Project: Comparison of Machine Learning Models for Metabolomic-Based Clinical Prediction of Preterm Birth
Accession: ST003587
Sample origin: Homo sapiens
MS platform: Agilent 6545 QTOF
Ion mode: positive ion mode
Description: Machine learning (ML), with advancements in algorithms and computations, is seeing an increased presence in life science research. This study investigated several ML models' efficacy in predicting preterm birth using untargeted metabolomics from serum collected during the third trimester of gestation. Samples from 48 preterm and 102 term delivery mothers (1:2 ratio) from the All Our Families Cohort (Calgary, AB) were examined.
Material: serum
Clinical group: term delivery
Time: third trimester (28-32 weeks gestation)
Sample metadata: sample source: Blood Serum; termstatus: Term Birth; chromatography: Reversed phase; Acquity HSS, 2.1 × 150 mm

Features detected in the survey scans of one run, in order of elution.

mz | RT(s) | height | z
240.099 | 593 | 9.6e2 | -
586.307 | 593 | 1.5e3 | 1
603.295 | 593 | 1.2e3 | -
580.290 | 594 | 1.2e3 | 1
456.611 | 594 | 9.7e2 | -
271.187 | 594 | 1.8e3 | 1
515.312 | 594 | 1.4e3 | -
501.833 | 594 | 8.5e2 | -
381.223 | 595 | 1.3e3 | 1
509.845 | 595 | 5.8e3 | 2
507.367 | 595 | 8.7e2 | 2
549.336 | 595 | 8.4e2 | 3
333.166 | 596 | 1.2e3 | -
365.192 | 596 | 1.1e3 | -
651.409 | 596 | 3.1e3 | 2
373.236 | 596 | 2.1e3 | 1
501.331 | 596 | 1.4e3 | -
317.207 | 596 | 8.0e2 | -
441.935 | 596 | 7.9e2 | -
141.958 | 597 | 9.5e2 | -
292.654 | 597 | 9.4e2 | -
568.335 | 597 | 1.6e3 | 1
546.354 | 597 | 4.4e3 | 1
125.986 | 597 | 2.7e3 | -
91.007 | 597 | 1.0e3 | -
648.931 | 598 | 2.1e3 | 2
510.848 | 598 | 9.9e2 | -
718.529 | 598 | 2.0e3 | 1
310.155 | 598 | 2.0e3 | 1
249.182 | 598 | 1.5e3 | -
315.193 | 598 | 1.3e3 | -
142.976 | 598 | 8.4e2 | -
724.488 | 598 | 3.0e3 | -
194.593 | 598 | 1.4e3 | 2
299.160 | 598 | 1.0e3 | -
451.265 | 598 | 7.7e2 | -
185.588 | 599 | 2.4e3 | 2
161.096 | 599 | 1.5e3 | -
215.106 | 599 | 1.1e3 | 2
393.157 | 599 | 1.0e3 | -
209.117 | 599 | 1.3e3 | -
206.101 | 599 | 1.3e3 | -
269.137 | 599 | 1.2e3 | -
484.382 | 599 | 1.1e3 | -
237.111 | 599 | 1.0e3 | -
332.221 | 599 | 9.1e2 | -
533.008 | 599 | 7.7e2 | -
570.353 | 599 | 1.9e3 | 1
370.257 | 599 | 1.8e3 | 1
363.155 | 599 | 9.0e2 | -
395.203 | 599 | 7.8e2 | -
479.820 | 599 | 7.7e2 | -
488.334 | 600 | 3.1e3 | -
630.399 | 600 | 1.2e3 | -
533.350 | 600 | 7.7e2 | -
479.319 | 600 | 1.5e3 | -
101.950 | 600 | 1.1e3 | -
485.354 | 601 | 8.7e2 | 2
534.660 | 601 | 8.2e2 | -
629.396 | 601 | 4.6e3 | 2
626.918 | 601 | 2.7e3 | -
437.210 | 601 | 1.4e3 | 1
70.991 | 601 | 1.7e3 | -
505.644 | 601 | 8.6e2 | -
331.187 | 602 | 3.7e3 | 1
269.208 | 602 | 1.6e3 | -
490.812 | 602 | 5.8e3 | 1
476.273 | 602 | 4.2e3 | 1
246.623 | 602 | 2.8e3 | 2
627.420 | 602 | 1.7e3 | 2
495.292 | 602 | 1.9e3 | 1
519.985 | 602 | 1.2e3 | -
517.336 | 602 | 9.3e2 | -
278.144 | 602 | 7.8e2 | -
327.193 | 603 | 1.3e3 | -
235.167 | 603 | 8.2e2 | -
427.139 | 603 | 7.5e2 | -
607.383 | 603 | 5.7e3 | 2
604.905 | 603 | 3.4e3 | 2
505.310 | 603 | 1.3e3 | -
257.151 | 603 | 9.6e2 | -
465.819 | 603 | 5.1e3 | 2
329.207 | 603 | 2.9e3 | 1
491.313 | 603 | 1.7e3 | -
534.358 | 603 | 9.2e2 | -
313.234 | 603 | 8.3e2 | -
359.218 | 603 | 7.7e2 | -
503.657 | 603 | 7.6e2 | 3
435.210 | 604 | 2.9e3 | 1
140.068 | 604 | 2.9e3 | -
457.305 | 604 | 1.3e3 | -
467.260 | 604 | 5.7e3 | 1
596.390 | 604 | 8.5e2 | 2
674.503 | 605 | 2.1e3 | 1
962.592 | 605 | 1.0e3 | 1
808.473 | 605 | 8.2e2 | 2
279.194 | 605 | 8.2e2 | -
957.630 | 605 | 1.0e3 | 1
534.292 | 605 | 1.8e3 | -
459.246 | 605 | 1.2e3 | -
580.290 | 606 | 3.0e3 | -
526.301 | 606 | 2.0e3 | 2
276.633 | 606 | 2.0e3 | 2
914.607 | 606 | 1.1e3 | -
280.170 | 606 | 8.4e2 | -
598.265 | 606 | 7.6e2 | -
298.144 | 606 | 2.5e3 | 2
269.643 | 606 | 8.2e2 | -
524.298 | 606 | 4.7e3 | 2
522.795 | 606 | 1.9e3 | 2
295.643 | 606 | 1.6e3 | 1
771.965 | 606 | 1.4e3 | 2
799.979 | 606 | 1.4e3 | 2
535.293 | 606 | 9.5e2 | 2
275.632 | 606 | 8.9e2 | -
591.260 | 606 | 8.2e2 | -
277.631 | 606 | 7.9e2 | 2
297.146 | 607 | 5.1e3 | 2
913.604 | 607 | 2.4e3 | -
796.971 | 607 | 1.2e3 | 2
356.526 | 607 | 7.8e2 | -
296.145 | 607 | 1.9e3 | 2
787.985 | 607 | 9.8e2 | 2
595.255 | 607 | 9.3e2 | -
540.318 | 608 | 3.1e3 | 2
570.343 | 608 | 1.2e3 | -
790.994 | 608 | 2.1e3 | 2
293.156 | 608 | 1.2e3 | -
301.640 | 608 | 8.4e2 | -
445.312 | 609 | 1.9e3 | -
292.654 | 609 | 3.8e3 | -
597.280 | 609 | 9.3e2 | -
721.978 | 609 | 7.7e2 | 2
603.297 | 610 | 2.4e3 | 1
586.373 | 610 | 1.5e3 | -
267.171 | 610 | 4.9e3 | -
582.892 | 610 | 4.1e3 | 2
98.984 | 610 | 1.9e3 | -
724.457 | 610 | 9.8e2 | 2
574.378 | 610 | 9.6e2 | -
309.181 | 611 | 4.6e3 | 1
298.176 | 611 | 9.0e2 | -
490.634 | 611 | 1.0e3 | -
864.623 | 611 | 8.2e2 | -
869.578 | 612 | 2.5e3 | 1
329.208 | 612 | 1.3e3 | -
365.265 | 612 | 8.3e2 | -
140.067 | 612 | 3.1e3 | -
605.327 | 612 | 8.4e2 | 1
580.414 | 612 | 7.6e2 | -
435.292 | 612 | 1.2e3 | 2
446.785 | 613 | 4.8e3 | 2
702.443 | 613 | 1.5e3 | 2
636.435 | 613 | 2.4e3 | -
630.477 | 613 | 1.9e3 | -
490.968 | 613 | 9.9e2 | -
560.879 | 614 | 5.1e3 | -
280.654 | 614 | 3.1e3 | 2
552.363 | 614 | 1.5e3 | 1
349.161 | 614 | 1.3e3 | -
699.965 | 614 | 1.1e3 | 2
443.806 | 614 | 4.9e3 | 2
558.401 | 614 | 7.7e2 | 2
474.306 | 614 | 1.1e3 | 3
366.299 | 614 | 9.6e2 | -
554.008 | 614 | 8.4e2 | -
321.240 | 615 | 1.9e3 | 1
475.959 | 615 | 1.4e3 | -
141.958 | 615 | 9.6e2 | -
319.223 | 615 | 2.2e3 | 1
488.982 | 615 | 8.6e2 | -
461.618 | 615 | 1.1e3 | 3
561.381 | 616 | 3.4e3 | -
564.360 | 616 | 1.9e3 | -
476.293 | 616 | 1.2e3 | -
561.882 | 616 | 1.1e3 | -
680.431 | 617 | 2.5e3 | 2
461.283 | 617 | 1.4e3 | -
319.187 | 617 | 9.1e2 | -
421.793 | 618 | 3.6e3 | 2
68.993 | 618 | 9.5e2 | -
552.868 | 618 | 7.6e2 | -
243.134 | 618 | 1.9e3 | -
826.555 | 618 | 1.4e3 | -
537.680 | 618 | 9.0e2 | -
677.952 | 618 | 1.7e3 | 2
539.367 | 619 | 3.6e3 | 2
204.138 | 619 | 2.7e3 | -
84.960 | 619 | 1.4e3 | -
511.286 | 619 | 1.1e3 | 1
536.387 | 619 | 9.0e2 | -
125.986 | 619 | 2.1e3 | -
345.166 | 619 | 1.1e3 | -
820.596 | 619 | 1.1e3 | -
413.279 | 619 | 1.0e3 | 2
530.353 | 619 | 1.5e3 | 2
293.207 | 619 | 1.2e3 | -
203.598 | 619 | 1.1e3 | -
372.273 | 619 | 8.5e2 | -
281.210 | 619 | 7.8e2 | -
